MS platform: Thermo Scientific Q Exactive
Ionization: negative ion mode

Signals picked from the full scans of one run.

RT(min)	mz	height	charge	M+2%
9.52	323.156	8.3e4	-	-
9.52	409.147	8.1e4	-	-
9.52	219.020	7.8e4	-	-
9.52	384.115	6.7e4	-	-
9.52	414.246	5.7e4	-	-
9.52	170.082	5.7e4	-	-
9.54	225.795	4.2e5	-	-
9.54	76.970	2.8e5	-	-
9.54	113.061	1.6e5	-	-
9.54	214.069	1.2e5	-	-
9.54	169.087	7.4e4	-	-
9.54	130.957	5.2e4	-	-
9.54	228.038	4.6e4	-	-
9.54	99.046	4.6e4	-	-
9.54	127.051	4.2e4	-	-
9.57	283.264	3.1e5	-	-
9.57	216.830	2.4e5	-	-
9.57	236.105	1.5e5	-	-
9.57	252.082	9.6e4	-	-
9.57	365.166	8.8e4	-	-
9.57	175.001	8.2e4	-	-
9.57	157.871	7.6e4	-	-
9.57	335.105	6.0e4	-	-
9.57	304.024	5.6e4	-	-
9.57	218.828	5.2e4	-	-
9.57	129.893	5.2e4	-	-
9.57	512.225	4.5e4	-	-
9.57	226.013	4.2e4	-	-
9.57	220.146	4.0e4	-	-
9.57	219.037	4.0e4	-	-
9.59	253.032	3.3e5	-	-
9.59	272.099	3.2e5	1	-
9.59	149.944	2.8e5	-	-
9.59	95.980	1.2e5	-	-
9.59	122.024	1.1e5	-	-
9.59	162.056	8.9e4	-	-
9.59	294.093	7.6e4	-	-
9.59	132.045	5.6e4	-	-
9.59	130.053	4.1e4	-	-
9.59	130.152	4.0e4	-	-
